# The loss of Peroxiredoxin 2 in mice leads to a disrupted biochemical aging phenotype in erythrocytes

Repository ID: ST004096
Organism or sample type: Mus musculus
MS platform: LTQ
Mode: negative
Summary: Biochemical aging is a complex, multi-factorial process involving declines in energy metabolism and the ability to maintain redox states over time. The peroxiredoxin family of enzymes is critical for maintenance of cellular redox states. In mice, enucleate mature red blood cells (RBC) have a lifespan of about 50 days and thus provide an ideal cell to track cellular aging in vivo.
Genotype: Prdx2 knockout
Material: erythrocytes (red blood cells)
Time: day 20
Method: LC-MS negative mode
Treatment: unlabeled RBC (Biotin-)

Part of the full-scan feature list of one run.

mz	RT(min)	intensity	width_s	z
740.5	5.23	3.6e3	3	-
408.6	5.23	3.5e3	5	-
717.5	5.23	3.4e3	4	-
685.4	5.23	3.4e3	3	-
581.1	5.23	2.3e3	3	-
542.2	5.23	2.3e3	4	-
606.4	5.23	2.1e3	3	-
447.6	5.24	8.2e3	4	-
363.3	5.24	7.6e3	4	-
519.4	5.24	5.4e3	3	-
391.3	5.24	5.3e3	8	-
518.4	5.24	3.6e3	2	-
634.3	5.24	3.4e3	3	-
650.8	5.24	2.5e3	4	-
667.7	5.24	2.2e3	3	-
387.1	5.25	1.6e4	4	-
289.3	5.25	1.4e4	4	-
475.9	5.25	9.0e3	4	-
388.2	5.25	7.8e3	4	-
470.5	5.25	7.7e3	2	-
461.1	5.25	6.4e3	3	-
160.2	5.25	5.3e3	5	-
440.2	5.25	4.9e3	3	-
678.2	5.25	4.3e3	3	-
492.7	5.25	2.9e3	7	-
660.3	5.25	2.4e3	4	-
545.3	5.25	2.3e3	6	-
806.3	5.25	1.7e3	4	-
487.3	5.25	1.4e4	2	-
473.4	5.25	1.3e4	3	-
262.1	5.25	1.2e4	3	-
425.2	5.25	8.7e3	3	-
477.8	5.25	7.2e3	4	-
465.5	5.25	6.8e3	3	-
471.3	5.25	6.4e3	3	-
433.6	5.25	6.4e3	3	-
476.9	5.25	6.0e3	3	-
486.3	5.25	5.6e3	4	-
394.1	5.25	5.4e3	5	-
482.3	5.25	4.9e3	2	-
435.2	5.25	4.9e3	2	-
636.7	5.25	4.9e3	3	-
202.3	5.25	4.1e3	4	-
154.2	5.25	4.1e3	6	-
555.6	5.25	3.8e3	5	-
829.2	5.25	3.2e3	3	-
782.5	5.25	3.1e3	3	-
552.5	5.25	3.0e3	5	-
656.1	5.25	3.0e3	5	-
544.1	5.25	2.4e3	5	-
500.5	5.25	2.2e3	5	-
835.5	5.25	1.9e3	3	-
624.6	5.25	1.8e3	3	-
464.5	5.26	1.3e4	3	-
833.6	5.26	1.1e4	3	-
559.5	5.26	6.8e3	4	-
352.3	5.26	6.3e3	3	-
480.1	5.26	5.7e3	6	-
354.3	5.26	3.8e3	3	-
224.2	5.26	3.5e3	3	-
593.3	5.26	2.1e3	2	-
581.7	5.26	1.7e3	2	-
791.5	5.27	1.4e4	4	-
410.4	5.27	1.2e4	2	-
197.2	5.27	1.1e4	4	-
526.6	5.27	3.1e3	4	-
441.4	5.27	1.2e4	5	-
131.2	5.27	1.1e4	2	-
527.3	5.27	8.4e3	4	-
484.4	5.27	5.6e3	4	-
485.4	5.27	5.0e3	4	-
714.5	5.27	3.8e3	3	-
351.3	5.28	1.6e4	3	-
125.2	5.28	1.6e4	2	-
433.2	5.28	1.6e4	5	-
390.6	5.28	1.5e4	1	-
819.3	5.28	1.3e4	4	-
335.2	5.28	1.2e4	4	-
132.4	5.28	1.2e4	3	-
588.9	5.28	1.1e4	3	-
828.2	5.28	1.1e4	2	-
736.5	5.28	1.1e4	3	-
493.3	5.28	1.1e4	4	-
201.3	5.28	1.1e4	2	-
676.5	5.28	1.1e4	3	-
380.4	5.28	9.6e3	2	-
451.3	5.28	9.4e3	3	-
502.6	5.28	9.2e3	6	-
140.3	5.28	6.8e3	2	-
541.1	5.28	5.2e3	3	-
234.2	5.28	5.1e3	8	-
659.6	5.28	4.6e3	3	-
594.1	5.28	4.4e3	3	-
361.0	5.29	1.6e4	4	-
854.4	5.29	1.4e4	4	1
286.4	5.29	1.3e4	2	-
181.2	5.29	1.3e4	2	-
820.2	5.29	1.2e4	6	-
531.4	5.29	1.1e4	3	-
392.3	5.29	1.0e4	6	-
